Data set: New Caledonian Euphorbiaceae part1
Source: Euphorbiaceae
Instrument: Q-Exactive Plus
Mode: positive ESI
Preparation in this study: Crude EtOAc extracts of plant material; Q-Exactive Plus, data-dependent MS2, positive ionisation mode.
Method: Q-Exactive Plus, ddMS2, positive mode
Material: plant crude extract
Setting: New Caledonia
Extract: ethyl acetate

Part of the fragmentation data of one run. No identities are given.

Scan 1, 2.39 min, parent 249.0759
strong (>30%): 81.034 105.034 109.029
medium (5-30%): 53.039 69.034 99.045 161.060 249.076
weak (<5%): 71.050 79.055 82.037 85.029 97.029 106.037 123.044 127.039 175.075 177.054 185.060 203.071 213.055 231.065

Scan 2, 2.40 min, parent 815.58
strong (>30%): 815.582
weak (<5%): 391.064 490.195

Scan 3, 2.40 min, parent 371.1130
strong (>30%): 105.034
medium (5-30%): 85.029 123.044 161.060 177.055 185.060 189.055
weak (<5%): 55.019 81.034 106.037 137.060 147.044 149.060 157.065 159.044 163.039 175.076 187.038 203.070 207.066 213.055 231.066

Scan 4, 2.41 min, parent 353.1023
strong (>30%): 105.034
medium (5-30%): 71.013 123.044 160.052 161.060 185.060 187.039 203.070 213.055 231.065
weak (<5%): 77.039 95.050 106.037 175.075 189.055

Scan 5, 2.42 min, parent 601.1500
strong (>30%): 213.037
medium (5-30%): 64.917 105.034 109.029 123.044 145.026 177.016 211.021 249.076 289.068
weak (<5%): 97.029 127.039 212.024 411.104

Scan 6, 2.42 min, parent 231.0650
strong (>30%): 105.034 161.060 185.060 213.054 231.065
medium (5-30%): 55.019 71.013 81.034 109.029 129.070 147.080 157.065 160.052 175.075 189.055 203.070
weak (<5%): 67.018 68.998 105.070 106.037 141.070 159.044 159.080 163.039 186.063 204.073

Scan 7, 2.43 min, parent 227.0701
strong (>30%): 209.060 227.070
medium (5-30%): 55.019 153.070 157.065 171.080 181.065 185.059 199.075
weak (<5%): 105.034 106.037 114.091 129.070 143.085 144.057 155.085 167.070 182.068 200.078 210.063

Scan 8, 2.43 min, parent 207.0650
strong (>30%): 105.034
medium (5-30%): 57.034 79.055 85.029 106.037 123.044 149.060 161.060 177.055
weak (<5%): 133.065 207.065

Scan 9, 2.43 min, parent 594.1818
strong (>30%): 105.034 123.044
medium (5-30%): 81.034 85.029 97.029 103.039 109.029 127.039 189.054 249.076
weak (<5%): 69.034 99.044 106.037 137.060 145.050 161.060 177.054 203.070 207.065 213.055 231.065 267.085

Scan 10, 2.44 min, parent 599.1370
strong (>30%): 105.034 211.021
medium (5-30%): 64.013 64.017 97.029 109.029 123.044 145.026 249.076 289.068
weak (<5%): 64.020 81.034 106.038 127.039 212.024 411.107

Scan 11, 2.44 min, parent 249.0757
strong (>30%): 81.034 105.034 109.029
medium (5-30%): 53.039 69.034 99.044 161.060 185.060 249.076
weak (<5%): 71.050 79.055 82.037 85.029 97.029 106.037 110.032 123.044 127.039 149.060 159.081 175.075 177.056 203.070 213.055 231.065

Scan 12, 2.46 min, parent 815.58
strong (>30%): 815.581
weak (<5%): 216.896 221.124 245.161 483.968

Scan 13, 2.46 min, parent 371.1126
strong (>30%): 105.034
medium (5-30%): 85.029 123.044 159.044 161.060 185.060 189.054 203.070 213.055
weak (<5%): 55.019 95.050 106.037 137.059 147.044 149.060 165.055 175.076 177.055 187.039 207.065 231.066

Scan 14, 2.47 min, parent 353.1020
strong (>30%): 105.034
medium (5-30%): 71.013 161.060 185.060 187.039 203.070 213.055 231.065
weak (<5%): 95.050 106.037 160.052 175.075 189.055

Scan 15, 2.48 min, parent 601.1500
strong (>30%): 105.034 213.037
medium (5-30%): 106.037 123.044 145.026 177.016 211.021 212.025 249.076 289.068
weak (<5%): 81.034 109.029 124.048 127.039 214.040 290.072 307.039 429.115 601.150

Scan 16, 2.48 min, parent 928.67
strong (>30%): 927.662 928.665

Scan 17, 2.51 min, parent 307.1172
strong (>30%): 165.055 243.065
medium (5-30%): 115.039 123.044 137.060 153.054 166.058 177.054 215.070 244.072 275.091
weak (<5%): 64.088 89.060 105.034 105.055 149.060 184.052 200.046 201.054 211.039 217.049 228.041 247.096

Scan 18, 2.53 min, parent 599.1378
strong (>30%): 211.021
medium (5-30%): 105.034 123.044 249.076 289.068
weak (<5%): 97.029 109.029 114.091 127.039 145.026 212.025 411.103

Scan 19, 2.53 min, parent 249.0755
strong (>30%): 81.034 105.034 109.029
medium (5-30%): 53.039 69.034 97.029 99.044 121.029 123.044 127.039 139.039 161.060 249.075
weak (<5%): 71.050 79.055 82.037 85.029 106.037 111.044 147.044 149.059 159.080 175.075 177.054 185.060 203.070 213.054 217.049

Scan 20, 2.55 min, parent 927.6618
strong (>30%): 927.661

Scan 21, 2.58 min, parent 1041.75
strong (>30%): 1040.745 1041.748

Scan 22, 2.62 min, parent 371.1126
strong (>30%): 105.034
medium (5-30%): 85.029 114.091 123.044 161.059 175.075 177.054 185.060 189.054 203.070 213.054
weak (<5%): 55.018 81.034 95.049 106.037 137.059 147.044 149.059 157.064 159.044 165.054 187.039 207.065 227.071 231.064

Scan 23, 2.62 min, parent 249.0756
strong (>30%): 81.034 105.034 109.029
medium (5-30%): 53.039 69.034 97.029 99.044 106.037 123.044 127.039 139.039 159.080 249.076
weak (<5%): 71.050 79.055 82.037 131.085 161.060 171.080 185.060 187.075 203.071 204.078 217.049

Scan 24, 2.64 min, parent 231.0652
strong (>30%): 105.034 175.075 203.070 231.065
medium (5-30%): 55.018 81.034 106.037 109.029 115.054 143.049 147.080 160.052 161.060 171.044 185.059 188.047 199.039 213.054 226.954
weak (<5%): 91.055 129.070 133.064 157.064 176.079 189.054 204.074

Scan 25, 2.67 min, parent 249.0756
strong (>30%): 81.034 105.034 109.029
medium (5-30%): 53.039 69.034 97.028 99.044 123.044 127.039 131.086 159.080 161.060 187.075 249.075
weak (<5%): 71.050 82.037 106.037 129.070 157.065 161.096 175.075 189.090 203.069 203.938 204.078 231.101

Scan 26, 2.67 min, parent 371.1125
strong (>30%): 105.034
medium (5-30%): 63.937 85.029 114.091 123.044 147.044 161.059 177.055 185.060 189.054 203.070
weak (<5%): 55.018 63.933 106.037 137.060 149.059 159.044 175.075 187.039 207.064 213.054 231.064

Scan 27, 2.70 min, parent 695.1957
strong (>30%): 249.052 267.063 289.068 307.079 321.059 425.085 533.143
medium (5-30%): 105.034 159.005 185.042 250.056 426.086 429.116 489.152 534.147
weak (<5%): 91.055 131.047 176.008 203.053 305.063 430.117 695.191

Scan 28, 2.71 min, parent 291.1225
strong (>30%): 231.101 249.112 291.122
medium (5-30%): 127.039 131.086 143.086 159.080 161.096 170.072 171.080 187.075 189.091 198.067 199.075 204.078 216.078 221.117 232.105 250.115
weak (<5%): 105.034 128.062 129.070 153.070 157.065 188.081 217.085 219.102 247.097

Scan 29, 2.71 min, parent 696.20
strong (>30%): 249.052 267.063 289.068 307.078 321.058 425.084 429.116 533.142
medium (5-30%): 91.055 105.034 131.047 159.005 164.071 185.042 250.056 268.066 290.071 308.081 322.063 426.087 430.118 489.150 534.145 696.195
weak (<5%): 176.008 223.073 305.061 490.155

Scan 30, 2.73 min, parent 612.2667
strong (>30%): 291.123
medium (5-30%): 231.102 233.118 249.112 292.126
weak (<5%): 105.034 201.091
